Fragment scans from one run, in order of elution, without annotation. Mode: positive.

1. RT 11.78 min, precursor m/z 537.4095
266.2764  1.00, 284.2895  0.95, 522.5238  0.92, 299.0566  0.48, 256.2583  0.42, 369.1958  0.36, 254.2438  0.35, 486.3766  0.33, 143.0101  0.32, 507.2757  0.32, 416.0439  0.28, 137.1259  0.26, 133.0789  0.26, 257.2601  0.25

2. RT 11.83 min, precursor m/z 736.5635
184.0684  1.00, 607.3842  0.50, 608.3857  0.43, 219.1331  0.31, 243.8094  0.31, 402.2549  0.29, 551.3262  0.29, 663.4530  0.29, 313.2730  0.26, 269.2466  0.25, 340.3007  0.25, 145.0811  0.24, 484.2620  0.24, 157.0939  0.24

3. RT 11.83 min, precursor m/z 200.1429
185.1106  1.00, 170.0778  0.64, 171.0840  0.64, 169.0687  0.56, 80.0320  0.41, 198.1268  0.41, 143.0655  0.40, 172.1174  0.34, 158.9672  0.34, 184.0954  0.33, 126.0349  0.32, 166.0559  0.32, 172.0816  0.31, 188.1405  0.31

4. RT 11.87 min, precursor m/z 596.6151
311.2899  1.00, 312.3206  0.39, 415.2826  0.33, 328.3395  0.30, 551.3423  0.29, 221.1371  0.29, 193.1314  0.27, 283.2492  0.27, 231.1172  0.26, 187.1073  0.26, 165.1032  0.25, 282.3158  0.25, 266.2834  0.25, 284.2546  0.24

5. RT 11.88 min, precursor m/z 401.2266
352.6759  1.00, 354.1803  0.76, 353.6713  0.70, 353.1743  0.57, 127.0351  0.48, 102.0597  0.37, 342.2775  0.36, 266.9689  0.35, 317.2056  0.35, 158.9619  0.33, 324.6511  0.31, 240.1477  0.30, 399.2114  0.30, 399.3098  0.30

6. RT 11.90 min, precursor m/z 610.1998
355.0663  1.00, 221.0801  0.49, 281.0558  0.33, 357.0656  0.31, 299.0656  0.27, 356.0625  0.22, 341.3805  0.18, 179.1093  0.17, 147.0596  0.16, 283.0722  0.16, 359.0083  0.16, 468.2712  0.16, 223.0743  0.15, 282.0440  0.15

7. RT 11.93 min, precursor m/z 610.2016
355.0656  1.00, 356.0668  0.50, 357.0675  0.41, 221.0760  0.30, 167.0490  0.26, 239.0917  0.25, 299.0616  0.25, 415.0302  0.25, 421.0018  0.25, 266.9965  0.24, 285.0072  0.22, 300.0555  0.22, 419.0140  0.19, 149.0383  0.18

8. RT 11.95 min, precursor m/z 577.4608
355.2809  1.00, 377.2642  0.90, 453.3255  0.73, 433.3324  0.72, 272.8217  0.70, 189.1833  0.67, 97.0901  0.65, 183.1730  0.62, 439.4002  0.61, 575.5149  0.57, 318.9927  0.56, 123.1073  0.54, 368.9928  0.54, 463.3605  0.52

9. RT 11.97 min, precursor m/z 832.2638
173.0727  1.00, 355.0668  0.81, 503.0994  0.38, 239.0881  0.37, 361.2642  0.27, 356.0672  0.27, 175.1176  0.25, 299.0599  0.24, 429.0849  0.22, 170.0922  0.20, 358.0612  0.20, 504.1075  0.18, 472.3821  0.17, 297.1131  0.16

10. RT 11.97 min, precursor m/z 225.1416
197.1045  1.00, 210.1105  0.77, 198.1058  0.73, 185.0993  0.61, 209.1158  0.52, 223.1177  0.50, 183.0857  0.49, 211.1228  0.41, 209.0765  0.35, 116.9697  0.34, 153.1190  0.34, 200.1365  0.33, 104.0573  0.32, 133.0655  0.32

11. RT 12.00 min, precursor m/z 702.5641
339.2860  1.00, 340.2880  0.78, 364.2516  0.58, 184.0690  0.50, 87.0427  0.49, 200.1367  0.47, 685.4370  0.43, 267.1543  0.42, 563.5330  0.42, 315.2810  0.41, 564.5461  0.40, 131.1037  0.39, 549.6760  0.39, 697.5712  0.38

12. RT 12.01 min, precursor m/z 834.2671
355.0640  1.00, 504.1006  0.36, 356.0699  0.35, 430.0888  0.31, 173.0750  0.30, 299.0569  0.29, 207.9915  0.28, 357.0664  0.27, 239.0926  0.26, 472.3520  0.25, 226.0397  0.22, 301.0551  0.22, 313.1085  0.21, 747.4874  0.20

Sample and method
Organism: Homo sapiens
MS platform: maXis
Clinical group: cystic fibrosis
Material: sputum
Method: maXis qTOF, positive mode
Extract: ethyl acetate then methanol
Study: 4y longitudinal
